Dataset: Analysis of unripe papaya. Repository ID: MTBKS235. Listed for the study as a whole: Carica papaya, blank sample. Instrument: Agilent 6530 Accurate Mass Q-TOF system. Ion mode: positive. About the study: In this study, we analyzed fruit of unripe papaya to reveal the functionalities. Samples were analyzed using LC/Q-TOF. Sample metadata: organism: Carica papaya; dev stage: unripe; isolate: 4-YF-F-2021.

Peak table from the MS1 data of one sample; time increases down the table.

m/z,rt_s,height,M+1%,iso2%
147.065,1569,2.8e3,-,-
171.148,1569,1.4e3,-,-
420.227,1570,2.6e3,19,-
268.125,1570,2.4e3,-,-
790.374,1570,2.1e3,48,-
182.967,1570,1.6e3,-,-
488.262,1570,1.4e3,-,-
468.306,1571,1.4e3,37,-
141.958,1571,3.6e3,-,-
228.193,1573,1.5e3,-,-
163.130,1574,3.9e3,-,-
151.021,1575,4.0e3,-,-
228.173,1575,1.6e3,-,-
240.107,1575,1.5e3,-,-
84.952,1575,2.4e3,-,-
127.012,1576,3.7e3,-,-
97.960,1576,1.3e3,-,-
111.997,1576,1.5e3,-,-
172.154,1578,1.7e3,-,-
418.222,1581,1.8e3,-,-
204.137,1581,1.8e3,-,-
388.181,1581,2.2e3,-,-
172.168,1581,2.0e3,-,-
228.195,1582,1.5e3,-,-
171.147,1582,1.4e3,-,-
223.988,1583,1.6e3,-,-
388.185,1583,1.4e3,-,-
182.966,1584,1.4e3,-,-
228.267,1586,3.0e3,-,-
261.109,1586,3.5e3,-,-
240.131,1587,1.3e3,-,-
127.023,1588,3.9e3,-,-
171.145,1590,1.4e3,-,-
112.007,1591,1.9e3,-,-
371.325,1591,3.9e3,28,-
422.272,1592,1.3e3,28,-
114.091,1592,1.5e3,-,-
205.141,1593,1.4e3,-,-
182.968,1593,1.3e3,-,-
158.970,1595,1.3e3,-,-
242.283,1596,1.5e3,-,-
409.160,1596,3.8e3,28,-
418.221,1596,2.8e3,25,-
168.049,1596,2.4e3,-,-
425.134,1597,3.6e3,28,-
579.291,1598,1.3e3,33,-
111.010,1600,1.9e3,-,-
223.989,1601,1.8e3,-,-
182.969,1601,1.3e3,-,-
330.262,1601,1.7e3,-,-
125.986,1601,2.9e3,-,-
223.985,1602,1.9e3,-,-
228.194,1602,1.8e3,-,-
84.960,1604,2.6e3,-,-
143.000,1607,2.1e3,-,-
318.299,1608,2.8e3,-,-
112.008,1609,1.4e3,-,-
171.147,1613,1.5e3,-,-
223.987,1613,1.8e3,-,-
230.245,1614,1.4e3,-,-
240.131,1615,1.3e3,-,-
518.322,1618,2.3e3,-,-
178.058,1618,1.8e3,-,-
107.070,1619,1.3e3,-,-
117.091,1620,1.3e3,-,-
418.219,1621,1.8e3,-,-
409.159,1622,1.4e3,-,-
425.135,1622,1.8e3,39,-
418.222,1624,2.3e3,-,-
404.205,1624,2.2e3,-,-
418.275,1625,1.3e3,-,-
59.051,1627,1.4e3,-,-
249.184,1628,1.7e3,-,-
267.194,1632,1.4e3,-,-
240.129,1632,1.3e3,-,-
258.278,1633,3.8e3,17,-
252.997,1634,1.6e3,-,-
250.999,1634,2.3e3,-,-
228.194,1635,1.8e3,-,-
328.010,1636,1.7e3,-,-
555.290,1636,1.9e3,-,-
641.347,1637,1.3e3,-,-
223.988,1638,2.0e3,-,-
117.092,1638,1.7e3,-,-
240.130,1638,1.4e3,-,-
143.000,1643,1.7e3,-,-
223.988,1643,1.5e3,-,-
209.059,1645,1.3e3,-,-
111.010,1645,1.7e3,-,-
168.049,1651,2.4e3,-,-
114.091,1652,1.9e3,-,-
252.122,1652,1.3e3,-,-
393.283,1653,2.6e3,-,-
112.007,1654,1.9e3,-,-
256.226,1654,1.8e3,19,-
171.147,1656,1.4e3,-,-
288.251,1657,1.4e3,-,-
256.225,1657,1.7e3,-,-
152.036,1658,1.3e3,-,-
223.988,1658,1.5e3,-,-
256.228,1659,1.5e3,-,-
236.221,1659,3.6e3,-,-
220.197,1660,1.8e3,-,-
473.263,1667,2.2e3,-,-
223.989,1668,1.5e3,-,-
453.168,1668,1.4e3,-,-
171.150,1669,1.4e3,-,-
141.960,1672,2.5e3,-,-
168.050,1674,2.4e3,-,-
616.346,1675,3.7e3,36,-
922.010,1675,1.7e3,-,-
237.184,1677,1.7e3,-,-
261.109,1678,2.9e3,-,-
69.071,1679,1.9e3,-,-
59.052,1679,1.5e3,-,-
199.169,1681,3.5e3,19,-
285.156,1681,3.4e3,25,-
223.991,1681,1.3e3,-,-
387.182,1682,1.6e3,-,-
478.292,1682,3.9e3,-,-
194.117,1683,1.8e3,-,-
223.988,1685,1.5e3,-,-
143.001,1686,1.7e3,-,-
542.317,1689,1.9e3,-,-
588.313,1689,3.1e3,-,-
542.322,1690,2.1e3,36,-
589.315,1691,1.4e3,-,-
171.148,1691,1.8e3,-,-
228.195,1692,1.8e3,-,-
168.050,1693,2.1e3,-,-
97.969,1697,1.3e3,-,-
228.193,1698,1.7e3,-,-
168.048,1699,1.9e3,-,-
182.967,1700,1.3e3,-,-
185.118,1702,1.3e3,-,-
143.001,1702,1.7e3,-,-
343.330,1705,1.4e3,-,-
228.194,1707,1.8e3,-,-
59.052,1708,1.4e3,-,-
261.109,1708,3.3e3,-,-
258.278,1714,2.4e3,-,-
287.154,1717,1.3e3,-,-
301.132,1718,1.4e3,-,-
227.189,1718,1.4e3,-,-
301.129,1718,1.3e3,-,-
286.156,1719,1.6e3,-,-
112.006,1719,1.4e3,-,-
758.566,1719,1.5e3,-,-
217.179,1719,3.2e3,-,-
223.987,1719,1.8e3,-,-
129.126,1720,1.9e3,-,-
240.132,1720,1.4e3,-,-
143.000,1725,1.7e3,-,-
111.011,1726,1.4e3,-,-
237.111,1728,1.6e3,-,-
163.038,1728,1.7e3,-,-
171.148,1728,1.7e3,-,-
454.291,1730,3.6e3,34,-
467.275,1731,1.9e3,-,-
228.195,1732,2.0e3,-,-
485.288,1732,1.3e3,-,-
59.052,1735,1.3e3,-,-
128.023,1735,1.3e3,-,-
353.267,1736,2.5e3,27,-
553.275,1736,2.5e3,35,22
758.566,1736,1.7e3,-,-
399.356,1737,3.3e3,32,-
172.101,1737,1.8e3,-,-
564.312,1738,3.4e3,40,-
189.112,1738,1.8e3,-,-
534.299,1738,1.3e3,-,-
129.054,1738,3.1e3,-,-
111.042,1738,1.5e3,-,-
171.101,1738,3.1e3,-,-
518.319,1738,2.5e3,-,-
195.102,1739,2.1e3,-,-
232.161,1739,2.1e3,-,-
225.090,1739,1.8e3,-,-
280.260,1739,1.7e3,-,-
215.162,1741,1.3e3,-,-
168.050,1746,2.2e3,-,-
228.198,1747,1.3e3,-,-
127.023,1748,3.2e3,-,-
112.006,1748,1.5e3,-,-
261.109,1748,2.7e3,-,-
302.231,1749,1.7e3,-,-
59.053,1749,1.3e3,-,-
125.986,1750,2.2e3,-,-
758.572,1751,1.3e3,-,-
261.109,1751,2.9e3,-,-
281.051,1755,1.8e3,-,-
332.118,1755,3.0e3,29,25
298.082,1755,1.8e3,-,-
315.091,1755,2.3e3,-,-
237.183,1756,1.6e3,-,-
224.061,1756,1.7e3,-,-
758.565,1756,1.6e3,-,-
523.356,1757,1.4e3,-,-
522.354,1758,3.9e3,-,-
414.227,1761,1.6e3,-,-
